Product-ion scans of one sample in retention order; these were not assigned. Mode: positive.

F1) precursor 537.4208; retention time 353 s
```text
125.1089 : 36
139.1186 : 33
153.1316 : 87
154.1326 : 36
163.1470 : 100
171.1395 : 52
181.1629 : 54
200.1762 : 36
300.2906 : 34
340.3222 : 38
366.3404 : 41
368.3561 : 39
370.2056 : 54
497.2737 : 59
498.2502 : 36
534.9769 : 31
```

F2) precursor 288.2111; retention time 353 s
```text
130.0691 : 7
146.0620 : 27
147.0606 : 7
174.0535 : 14
175.0649 : 82
176.0762 : 7
183.0638 : 8
184.0655 : 6
186.0573 : 48
188.0713 : 18
189.0800 : 5
198.0984 : 5
200.0684 : 8
202.0890 : 11
241.1773 : 5
258.1548 : 7
283.9622 : 5
286.1814 : 100
```

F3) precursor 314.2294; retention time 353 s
```text
147.0623 : 55
158.0584 : 63
159.0617 : 35
175.0670 : 84
176.0690 : 44
186.0570 : 100
187.0522 : 44
190.0783 : 52
202.0905 : 29
212.0710 : 42
214.0849 : 44
216.0998 : 39
226.0979 : 52
227.1053 : 55
240.1490 : 39
244.1261 : 35
296.1959 : 37
```

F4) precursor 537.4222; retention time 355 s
```text
98.1040 : 51
163.1470 : 100
201.1693 : 39
233.1288 : 37
240.1489 : 33
277.1615 : 44
283.2713 : 47
307.1217 : 56
316.2274 : 30
331.2123 : 47
340.3132 : 53
369.2061 : 47
495.2100 : 44
498.2784 : 35
533.3338 : 42
535.3376 : 51
```

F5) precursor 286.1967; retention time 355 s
```text
98.1040 : 8
130.0690 : 9
132.0830 : 8
133.0547 : 8
146.0623 : 10
147.0685 : 20
158.0584 : 8
159.0693 : 29
175.0628 : 100
176.0664 : 9
183.0637 : 10
186.0553 : 96
187.0509 : 15
188.0714 : 29
189.0700 : 11
200.0748 : 13
201.0789 : 13
202.0895 : 12
```

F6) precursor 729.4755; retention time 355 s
```text
219.1839 : 9
239.1582 : 8
245.0255 : 10
269.8358 : 13
315.1008 : 45
316.1065 : 9
349.0312 : 8
385.2132 : 11
400.9761 : 8
434.1030 : 8
437.3226 : 100
438.3181 : 17
531.2805 : 31
532.2798 : 10
583.3772 : 27
584.3853 : 17
685.4370 : 28
689.2469 : 13
```

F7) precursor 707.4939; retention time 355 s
```text
83.0496 : 10
95.0848 : 8
111.0432 : 7
141.0573 : 7
153.0531 : 11
153.1242 : 9
163.1488 : 85
171.1384 : 7
181.1597 : 100
182.1637 : 15
183.0698 : 8
191.1805 : 8
199.1715 : 75
200.1696 : 12
209.1911 : 14
213.0839 : 11
228.2016 : 9
239.0954 : 20
```

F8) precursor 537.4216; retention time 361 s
```text
80.0510 : 65
123.1134 : 40
163.1467 : 78
170.0735 : 53
179.0838 : 36
186.0507 : 49
219.0892 : 35
241.1174 : 75
260.2168 : 35
283.2866 : 31
293.2082 : 60
340.3332 : 100
369.1999 : 36
535.0859 : 35
```

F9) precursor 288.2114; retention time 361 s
```text
115.0534 : 6
146.0643 : 11
147.0748 : 8
159.0610 : 10
162.0544 : 9
174.0549 : 20
175.0660 : 48
176.0689 : 11
186.0566 : 38
187.0656 : 11
188.0671 : 18
189.0844 : 6
200.0727 : 19
201.0789 : 20
202.0921 : 15
214.0896 : 9
253.2519 : 7
286.1810 : 100
```

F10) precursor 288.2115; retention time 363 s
```text
77.0404 : 6
144.0400 : 7
146.0621 : 12
147.0685 : 28
159.0655 : 11
175.0639 : 70
176.0686 : 22
177.0679 : 7
184.0823 : 19
186.0579 : 98
187.0577 : 26
188.0695 : 26
189.0779 : 15
190.0800 : 7
199.0860 : 10
202.0909 : 28
203.0899 : 7
286.1843 : 100
```

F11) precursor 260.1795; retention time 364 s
```text
91.0574 : 16
133.0588 : 22
144.0400 : 26
146.0588 : 14
147.0718 : 28
155.0753 : 14
160.0757 : 16
171.0807 : 16
175.0650 : 100
176.0632 : 29
186.0615 : 37
188.0706 : 45
258.1477 : 18
```

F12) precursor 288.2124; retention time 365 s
```text
130.0689 : 10
146.0626 : 18
147.0671 : 14
159.0657 : 6
175.0632 : 100
176.0672 : 21
186.0564 : 65
187.0651 : 12
188.0707 : 31
189.0783 : 15
198.0928 : 8
200.0757 : 12
201.0787 : 7
203.0902 : 9
206.1536 : 6
231.1766 : 6
237.1357 : 8
286.1838 : 99
```

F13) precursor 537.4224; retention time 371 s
```text
102.0891 : 42
181.1711 : 42
253.0086 : 71
283.2640 : 53
284.2840 : 67
300.2902 : 67
340.3306 : 100
366.3398 : 44
367.3531 : 64
369.2056 : 84
370.2050 : 44
478.7951 : 82
490.9633 : 42
534.2949 : 29
534.8651 : 42
```

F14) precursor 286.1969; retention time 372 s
```text
93.0694 : 12
118.0733 : 10
146.0667 : 12
147.0698 : 10
172.0744 : 21
174.0587 : 14
175.0636 : 100
176.0687 : 11
181.7808 : 15
185.0836 : 9
186.0584 : 95
187.0606 : 16
188.0732 : 16
189.0710 : 39
192.0625 : 10
206.0986 : 14
244.1257 : 18
284.3195 : 10
```

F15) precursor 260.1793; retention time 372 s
```text
146.0619 : 39
147.0698 : 24
159.0694 : 43
175.0629 : 100
176.0856 : 20
186.0508 : 22
188.0772 : 20
192.0714 : 14
```

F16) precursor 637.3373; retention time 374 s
```text
83.0495 : 10
91.0575 : 4
147.1171 : 20
163.0144 : 5
227.0489 : 6
239.0413 : 10
260.9896 : 5
283.1079 : 4
337.0262 : 83
338.0329 : 12
393.0854 : 49
394.0911 : 12
469.1259 : 8
525.1824 : 33
526.1810 : 12
581.2430 : 100
582.2426 : 26
583.2328 : 4
```

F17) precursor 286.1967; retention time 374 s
```text
133.0589 : 10
146.0581 : 23
162.0495 : 9
174.0582 : 7
175.0630 : 100
176.0602 : 7
183.0772 : 7
185.0713 : 6
186.0569 : 64
187.0658 : 7
188.0796 : 11
189.0797 : 8
198.0980 : 7
200.0676 : 6
202.0898 : 11
240.2473 : 9
268.1689 : 6
272.2067 : 6
```

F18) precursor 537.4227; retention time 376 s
```text
154.1323 : 55
276.7791 : 57
283.2638 : 51
286.1676 : 43
340.3587 : 45
345.9769 : 51
369.2034 : 100
401.2051 : 49
535.3578 : 39
```

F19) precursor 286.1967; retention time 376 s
```text
119.0736 : 12
144.0859 : 11
146.0567 : 22
147.0705 : 28
158.0581 : 10
162.0576 : 9
163.0571 : 10
172.0742 : 19
174.0622 : 10
175.0656 : 77
176.0720 : 17
186.0536 : 100
187.0606 : 11
188.0769 : 41
189.0831 : 11
202.0853 : 24
256.2019 : 8
284.1979 : 9
```

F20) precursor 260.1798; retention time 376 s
```text
129.0459 : 23
146.0589 : 15
147.0671 : 48
159.0694 : 16
160.0355 : 20
162.0576 : 13
165.0736 : 14
174.0135 : 17
175.0645 : 100
176.0602 : 23
184.1083 : 18
186.0506 : 13
187.0605 : 16
188.0705 : 14
189.0708 : 15
202.0921 : 19
232.1173 : 13
```

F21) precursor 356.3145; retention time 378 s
```text
159.0615 : 61
160.0760 : 67
185.0784 : 100
311.2908 : 64
315.1034 : 64
354.2720 : 45
```

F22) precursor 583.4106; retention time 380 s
```text
95.0909 : 13
120.0633 : 12
137.1332 : 13
161.0935 : 12
169.0443 : 12
211.1434 : 11
219.1835 : 14
221.1317 : 16
230.1792 : 13
239.1631 : 59
260.1551 : 16
286.1892 : 26
296.1952 : 13
357.2109 : 14
385.2192 : 98
386.2136 : 14
437.3260 : 100
438.3137 : 28
```

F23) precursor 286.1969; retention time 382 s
```text
93.0693 : 7
95.0846 : 7
142.0579 : 10
146.0597 : 39
147.0695 : 10
148.0373 : 9
158.0659 : 11
174.0730 : 8
175.0637 : 80
176.0684 : 11
186.0583 : 100
187.0626 : 10
188.0747 : 35
190.0799 : 9
200.0673 : 12
202.0897 : 22
214.0893 : 7
272.2008 : 9
```

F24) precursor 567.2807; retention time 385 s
```text
113.0997 : 12
135.1254 : 11
151.1479 : 10
165.1637 : 10
177.1613 : 14
213.1859 : 10
236.0472 : 10
247.2449 : 32
265.2459 : 25
266.0531 : 15
266.2455 : 11
267.0157 : 15
294.0615 : 100
295.0593 : 26
312.2942 : 11
327.0374 : 10
339.2874 : 10
368.3543 : 28
```

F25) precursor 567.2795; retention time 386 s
```text
83.0867 : 7
97.1025 : 5
111.0818 : 6
112.1255 : 7
121.1059 : 8
143.1158 : 8
151.1475 : 7
167.1434 : 11
171.1426 : 6
195.1720 : 6
211.1059 : 6
247.2458 : 23
265.2538 : 20
286.1886 : 6
294.0623 : 100
295.0638 : 21
296.0664 : 6
368.3527 : 32
```

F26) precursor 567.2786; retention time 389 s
```text
95.0855 : 19
97.1025 : 11
123.1188 : 15
135.1177 : 21
149.1327 : 26
153.1287 : 11
163.1479 : 24
181.1556 : 17
191.1886 : 15
195.1661 : 12
205.2024 : 11
226.1449 : 10
247.2458 : 23
248.2515 : 17
265.2533 : 70
294.0622 : 100
311.2931 : 17
368.3540 : 25
```

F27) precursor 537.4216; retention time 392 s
```text
146.0665 : 64
211.0681 : 70
278.1698 : 56
369.2039 : 100
370.1800 : 46
493.4090 : 54
495.2979 : 42
```

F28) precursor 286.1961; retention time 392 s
```text
133.0587 : 7
135.1327 : 8
147.0696 : 13
160.0757 : 9
174.0611 : 22
175.0638 : 100
176.0725 : 10
180.0830 : 10
186.0574 : 71
187.0535 : 19
188.0704 : 35
200.0883 : 9
201.0693 : 12
202.0833 : 14
202.1825 : 8
240.2372 : 8
284.1547 : 8
284.2980 : 12
```

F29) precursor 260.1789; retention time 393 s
```text
129.0603 : 9
130.0687 : 10
147.0696 : 39
159.0673 : 23
174.0950 : 12
175.0620 : 100
176.0719 : 26
186.0528 : 23
187.0603 : 9
188.0642 : 21
189.0838 : 7
216.1179 : 11
```

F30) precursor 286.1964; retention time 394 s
```text
93.0569 : 8
117.0581 : 8
146.0615 : 34
147.0666 : 16
170.0980 : 8
173.0618 : 17
174.0546 : 23
175.0674 : 78
176.0641 : 14
186.0547 : 100
187.0571 : 17
188.0705 : 22
198.0975 : 9
199.1125 : 9
201.0780 : 17
202.0874 : 17
230.1110 : 8
284.2957 : 22
```

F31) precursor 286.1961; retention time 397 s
```text
130.0687 : 11
132.0460 : 10
146.0600 : 34
147.0726 : 21
157.0898 : 10
158.0579 : 22
174.0578 : 10
175.0673 : 56
183.0632 : 10
186.0564 : 100
187.0609 : 18
188.0759 : 47
189.0762 : 18
196.1073 : 13
200.0735 : 17
201.0736 : 9
202.0871 : 9
240.2272 : 9
```

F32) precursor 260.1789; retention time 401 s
```text
120.0774 : 21
146.0667 : 21
147.0627 : 46
158.0663 : 16
159.0776 : 23
160.0760 : 18
161.0505 : 34
162.0659 : 20
175.0659 : 100
176.0723 : 12
186.0595 : 26
187.0520 : 19
188.0738 : 77
189.0798 : 23
196.0760 : 24
199.0683 : 30
245.2125 : 20
258.1506 : 17
```

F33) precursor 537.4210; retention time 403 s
```text
153.1213 : 66
211.1344 : 79
240.1488 : 69
286.1788 : 66
369.2195 : 76
383.2440 : 90
410.1793 : 69
462.5345 : 100
495.2523 : 66
534.8949 : 72
```

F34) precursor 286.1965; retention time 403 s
```text
95.0848 : 8
146.0659 : 10
147.0700 : 24
156.1012 : 7
174.0564 : 7
175.0618 : 87
176.0652 : 12
182.0560 : 7
184.0779 : 17
186.0561 : 100
187.0627 : 16
188.0737 : 31
189.0817 : 19
192.9470 : 8
200.0768 : 8
202.0902 : 19
214.1738 : 8
240.2292 : 11
```

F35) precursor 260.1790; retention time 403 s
```text
104.0498 : 12
130.0617 : 13
146.0668 : 9
147.0677 : 12
148.0764 : 33
159.0737 : 11
167.0945 : 11
174.0533 : 23
175.0639 : 100
176.0810 : 9
185.0871 : 11
186.0633 : 20
187.0607 : 14
188.0646 : 11
199.0683 : 12
200.1078 : 14
242.1283 : 7
258.1345 : 10
```

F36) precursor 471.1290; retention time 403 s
```text
116.0493 : 25
117.0516 : 15
118.0467 : 9
128.1426 : 11
135.1107 : 10
172.1149 : 100
173.1182 : 13
175.1229 : 16
285.0155 : 10
302.1710 : 12
311.3040 : 33
312.3089 : 12
347.2234 : 11
368.3516 : 65
369.3773 : 13
385.3557 : 12
412.3638 : 13
468.4395 : 17
```

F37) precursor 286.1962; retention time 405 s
```text
130.0615 : 8
146.0651 : 11
147.0676 : 21
171.0640 : 12
172.0742 : 16
174.0582 : 34
175.0649 : 52
176.0804 : 7
186.0557 : 100
187.0583 : 18
188.0704 : 47
189.0742 : 10
198.0940 : 12
200.0764 : 21
202.0829 : 10
214.0801 : 9
215.1072 : 8
284.2945 : 12
```

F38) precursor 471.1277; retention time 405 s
```text
85.0595 : 10
102.0890 : 28
116.0540 : 49
117.0548 : 12
130.0688 : 11
172.1140 : 100
173.1125 : 15
190.0624 : 12
255.9876 : 9
311.2912 : 58
313.2990 : 15
328.3102 : 21
367.6994 : 11
368.3587 : 55
369.3569 : 18
399.2030 : 16
468.4429 : 35
469.3505 : 11
```

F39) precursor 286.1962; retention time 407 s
```text
95.0473 : 7
130.0615 : 7
146.0580 : 33
147.0722 : 22
159.0662 : 8
170.0983 : 6
174.0575 : 20
175.0622 : 100
176.0672 : 9
177.0679 : 7
184.0785 : 6
186.0566 : 91
187.0577 : 17
188.0690 : 32
189.0773 : 9
199.0589 : 8
200.0698 : 18
202.0827 : 10
```

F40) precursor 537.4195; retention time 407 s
```text
107.0749 : 54
199.1039 : 31
205.1114 : 41
260.1549 : 100
284.1655 : 49
329.0922 : 33
369.2119 : 31
426.8023 : 41
497.4381 : 38
```

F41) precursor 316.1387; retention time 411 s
```text
90.0567 : 9
106.0748 : 10
123.0851 : 12
136.1274 : 8
154.0245 : 21
165.0245 : 9
175.0635 : 23
196.0800 : 14
198.0800 : 8
202.0871 : 8
225.1017 : 8
256.0693 : 11
260.0593 : 100
261.0649 : 16
262.0558 : 23
300.0948 : 8
302.0930 : 9
314.2118 : 48
```

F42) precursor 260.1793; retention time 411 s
```text
102.9150 : 10
116.0606 : 9
119.0736 : 9
146.0666 : 9
147.0620 : 8
175.0652 : 100
176.0638 : 12
188.0779 : 13
202.0830 : 13
242.1577 : 7
258.1747 : 8
```

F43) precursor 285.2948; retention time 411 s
```text
132.0462 : 10
146.0636 : 18
147.0753 : 12
153.0501 : 10
162.0657 : 10
172.0742 : 12
175.0606 : 49
183.0633 : 14
185.0782 : 13
186.0583 : 100
187.0551 : 16
188.0729 : 48
189.0796 : 10
200.0769 : 10
201.0718 : 12
202.0830 : 17
212.1077 : 10
254.1505 : 10
```

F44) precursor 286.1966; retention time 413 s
```text
104.0496 : 5
146.0628 : 9
147.0697 : 18
159.0675 : 5
174.0531 : 10
175.0638 : 100
176.0736 : 8
180.0745 : 5
183.0865 : 4
184.0805 : 4
186.0565 : 76
187.0604 : 8
188.0726 : 20
189.0765 : 5
200.0794 : 8
201.0730 : 5
202.0907 : 7
284.3456 : 5
```

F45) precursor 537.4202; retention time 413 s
```text
95.0846 : 32
185.0868 : 29
217.1969 : 36
224.1369 : 36
236.0570 : 100
307.2328 : 26
313.2953 : 30
495.2905 : 28
497.4383 : 34
522.1461 : 30
532.8323 : 26
533.5093 : 43
534.3783 : 16
```

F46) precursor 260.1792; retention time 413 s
```text
104.0561 : 6
130.0688 : 6
133.0588 : 6
146.0588 : 25
147.0668 : 37
148.0762 : 13
159.0613 : 12
162.0576 : 17
167.0778 : 10
170.0568 : 14
175.0617 : 100
176.0723 : 9
185.0868 : 8
186.0556 : 13
188.0681 : 27
189.0796 : 7
200.1062 : 8
258.1622 : 7
```

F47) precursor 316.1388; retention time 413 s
```text
91.0574 : 8
120.0493 : 5
121.0991 : 7
123.0851 : 7
140.0294 : 5
146.0696 : 11
154.0165 : 8
163.1141 : 6
172.0866 : 5
174.0615 : 5
175.0665 : 13
176.0686 : 8
186.0626 : 9
187.0692 : 5
188.0922 : 5
196.0757 : 9
214.0456 : 7
314.2130 : 100
```

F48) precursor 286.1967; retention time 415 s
```text
81.0692 : 6
129.0677 : 6
130.0689 : 9
146.0615 : 15
147.0716 : 10
156.0772 : 7
162.0577 : 6
174.0580 : 10
175.0647 : 75
177.0766 : 10
186.0559 : 100
187.0717 : 9
188.0709 : 21
189.0921 : 7
200.0648 : 23
201.0744 : 8
202.0904 : 11
204.0541 : 6
```

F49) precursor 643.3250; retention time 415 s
```text
113.0591 : 85
255.2440 : 64
260.1964 : 61
276.1752 : 67
289.2165 : 73
291.6932 : 85
293.1210 : 97
311.2906 : 100
317.1658 : 76
341.2394 : 73
358.3686 : 100
375.1805 : 61
399.8787 : 73
477.3609 : 67
536.4877 : 64
622.5053 : 67
639.5891 : 94
641.4691 : 94
```

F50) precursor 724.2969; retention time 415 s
```text
279.1136 : 3
305.8716 : 2
359.0564 : 6
399.0761 : 6
415.1113 : 4
607.3952 : 3
627.1819 : 4
667.2021 : 10
668.1899 : 4
669.2013 : 5
683.2344 : 100
684.2413 : 28
685.2319 : 30
686.2309 : 13
687.2395 : 2
719.9346 : 3
721.3438 : 13
722.3723 : 3
```

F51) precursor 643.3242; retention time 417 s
```text
136.0605 : 81
149.1329 : 72
173.0957 : 100
199.1399 : 75
217.1593 : 78
250.1877 : 84
283.2677 : 100
303.9903 : 88
319.8159 : 72
345.1829 : 72
391.2834 : 84
393.1516 : 84
393.3033 : 97
403.2502 : 78
416.2031 : 84
501.4266 : 78
565.2523 : 84
567.2240 : 84
```

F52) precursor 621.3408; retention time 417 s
```text
143.0854 : 16
215.1449 : 17
223.0530 : 100
224.0605 : 15
241.0605 : 19
243.1704 : 10
271.2070 : 75
272.2102 : 10
279.1166 : 91
280.1187 : 16
297.1283 : 25
335.1773 : 34
397.0608 : 12
453.1215 : 65
454.1270 : 14
509.1855 : 95
510.1933 : 28
565.2526 : 23
```

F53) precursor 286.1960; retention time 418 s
```text
104.0561 : 9
109.1026 : 9
138.8252 : 13
143.0701 : 8
146.0676 : 13
148.0762 : 12
159.0677 : 8
175.0625 : 100
176.0692 : 10
186.0557 : 69
187.0579 : 23
188.0699 : 32
189.0647 : 9
190.0888 : 11
200.0735 : 9
202.0786 : 10
212.1076 : 10
242.1576 : 9
```

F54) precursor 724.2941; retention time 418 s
```text
145.0438 : 7
215.1446 : 7
281.0903 : 12
312.2582 : 9
333.0292 : 9
335.0389 : 11
359.0486 : 11
415.0976 : 7
667.2095 : 17
668.2019 : 7
669.2118 : 7
683.2313 : 100
684.2357 : 30
685.2278 : 38
686.2336 : 7
686.4443 : 12
721.3527 : 11
722.3671 : 15
```

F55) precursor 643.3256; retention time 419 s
```text
203.1360 : 77
213.1028 : 71
250.1785 : 46
261.1644 : 65
276.1653 : 58
278.1708 : 67
285.2743 : 52
286.1793 : 65
302.1272 : 56
310.1342 : 42
311.3027 : 40
336.1727 : 79
399.2936 : 100
413.2969 : 75
469.2766 : 44
478.3223 : 48
580.3868 : 40
```

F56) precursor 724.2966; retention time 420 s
```text
333.0350 : 3
359.0474 : 10
369.0663 : 3
377.0699 : 3
381.0678 : 3
399.0837 : 5
415.1124 : 6
433.1214 : 4
611.1411 : 4
627.1653 : 4
629.1680 : 3
667.2056 : 14
668.2129 : 4
669.1906 : 5
683.2350 : 100
684.2401 : 17
685.2267 : 29
686.2271 : 9
```

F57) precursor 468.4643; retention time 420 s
```text
102.0950 : 19
123.1279 : 9
141.1862 : 8
172.1166 : 8
177.0855 : 7
187.0959 : 6
274.1776 : 6
311.2963 : 50
312.2938 : 34
313.3189 : 7
328.3164 : 18
368.3570 : 100
369.3525 : 13
383.0950 : 6
383.6566 : 8
394.3672 : 6
465.2397 : 6
466.3127 : 6
```

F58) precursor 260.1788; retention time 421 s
```text
129.1044 : 11
131.0745 : 9
146.0587 : 22
147.0663 : 24
159.0701 : 8
161.0538 : 11
172.0713 : 8
175.0651 : 100
176.0658 : 19
186.0571 : 20
188.0753 : 14
190.0986 : 11
200.0826 : 13
258.1814 : 7
```

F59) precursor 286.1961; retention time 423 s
```text
98.9834 : 6
130.0689 : 8
139.0507 : 5
146.0598 : 11
147.0669 : 9
174.0545 : 13
175.0662 : 57
185.0783 : 6
186.0558 : 100
187.0576 : 10
188.0697 : 20
189.0848 : 10
197.0768 : 6
200.0800 : 13
201.0877 : 5
202.0869 : 11
225.0828 : 6
229.1459 : 7
```

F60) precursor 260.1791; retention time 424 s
```text
146.0667 : 6
147.0751 : 19
159.0668 : 14
172.0744 : 13
175.0624 : 100
176.0661 : 24
186.0580 : 19
188.0742 : 30
189.0683 : 9
198.0981 : 8
202.0779 : 7
258.1600 : 5
```

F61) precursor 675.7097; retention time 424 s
```text
83.0865 : 5
97.1012 : 11
111.0841 : 5
135.1216 : 6
149.1331 : 7
177.1638 : 5
184.1698 : 5
198.1886 : 7
213.2232 : 4
226.2165 : 6
240.2341 : 6
268.2651 : 7
303.3105 : 12
321.3141 : 24
322.3193 : 5
338.3438 : 100
339.3484 : 25
341.3454 : 5
```

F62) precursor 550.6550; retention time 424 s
```text
184.1344 : 33
286.1856 : 32
297.2495 : 30
298.3465 : 100
319.3376 : 33
462.1779 : 46
509.3078 : 29
525.5164 : 46
547.2743 : 42
```

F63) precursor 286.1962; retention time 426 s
```text
117.0584 : 6
146.0634 : 12
162.0577 : 14
173.0791 : 5
174.0517 : 6
175.0619 : 79
176.0718 : 9
184.0824 : 11
186.0571 : 100
187.0607 : 7
188.0718 : 35
190.0776 : 7
192.0713 : 7
198.0947 : 7
201.0823 : 6
202.0901 : 11
230.1271 : 8
284.3177 : 6
```

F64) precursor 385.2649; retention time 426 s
```text
102.0114 : 18
109.1026 : 2
118.9763 : 8
160.9979 : 51
161.9988 : 4
162.9921 : 4
231.0980 : 7
273.1219 : 100
274.1214 : 10
275.1206 : 8
324.3115 : 2
341.2393 : 3
347.2824 : 2
368.3432 : 3
```

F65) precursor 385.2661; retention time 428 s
```text
102.0132 : 23
118.9756 : 6
160.9966 : 44
162.9933 : 4
231.1012 : 5
273.1227 : 100
274.1213 : 8
275.1162 : 7
```

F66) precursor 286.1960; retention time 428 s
```text
133.0370 : 6
146.0625 : 16
147.0689 : 18
159.0696 : 24
162.0586 : 8
175.0636 : 81
176.0712 : 17
184.0740 : 12
186.0566 : 100
187.0606 : 27
188.0679 : 56
189.0841 : 7
199.0701 : 8
200.0703 : 16
202.0866 : 8
216.1064 : 8
261.2052 : 5
284.1447 : 7
```

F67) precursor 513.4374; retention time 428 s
```text
123.0783 : 59
260.1555 : 81
288.0798 : 78
288.2042 : 86
388.2139 : 86
444.4558 : 62
472.1107 : 51
502.5844 : 100
511.3673 : 89
```

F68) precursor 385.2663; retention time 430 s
```text
84.9808 : 3
102.0145 : 17
103.0057 : 3
118.9736 : 12
126.0399 : 7
160.9961 : 56
161.9922 : 8
162.9966 : 6
172.1163 : 5
179.0072 : 3
182.1850 : 3
189.1061 : 3
268.3091 : 3
273.1214 : 100
274.1263 : 12
275.1223 : 3
382.2836 : 10
383.2664 : 3
```

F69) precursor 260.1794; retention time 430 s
```text
133.0564 : 9
146.0636 : 9
147.0682 : 29
150.9365 : 6
156.0772 : 7
158.0663 : 6
162.0659 : 6
173.0708 : 4
175.0641 : 100
176.0697 : 11
178.0704 : 4
184.0739 : 5
186.0555 : 8
187.0607 : 5
188.0695 : 15
216.1277 : 5
258.1432 : 6
```

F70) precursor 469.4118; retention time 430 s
```text
102.0956 : 21
116.0572 : 22
172.1158 : 91
294.0166 : 26
311.2986 : 74
368.3604 : 100
369.3827 : 21
421.3690 : 21
427.3100 : 19
467.3689 : 18
```

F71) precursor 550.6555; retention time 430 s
```text
97.1091 : 25
142.9408 : 35
156.1569 : 37
162.0983 : 30
298.3433 : 100
437.3490 : 23
504.4290 : 25
530.4669 : 19
548.2980 : 28
548.6173 : 25
```

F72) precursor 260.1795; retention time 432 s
```text
119.0738 : 9
146.0616 : 15
147.0699 : 50
159.0616 : 7
160.0680 : 5
172.0746 : 20
174.0558 : 6
175.0642 : 100
176.0681 : 15
177.0649 : 10
186.0258 : 7
186.0663 : 4
186.0912 : 12
188.0673 : 30
189.0712 : 6
200.0702 : 10
245.1429 : 7
258.1497 : 9
```

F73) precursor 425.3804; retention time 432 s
```text
205.2214 : 12
351.2495 : 11
392.2682 : 20
407.2853 : 13
408.3004 : 9
422.3642 : 11
423.3279 : 100
423.7951 : 6
```

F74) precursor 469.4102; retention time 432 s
```text
172.1239 : 100
179.1438 : 28
296.1958 : 31
311.3028 : 21
312.2927 : 28
328.3137 : 25
368.3534 : 64
467.3311 : 25
```

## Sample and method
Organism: Pseudomonas aeruginosa
Instrument: microTOF LC
Sample: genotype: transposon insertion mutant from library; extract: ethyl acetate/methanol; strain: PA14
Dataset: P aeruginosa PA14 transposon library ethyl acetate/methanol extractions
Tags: proteomics
Repository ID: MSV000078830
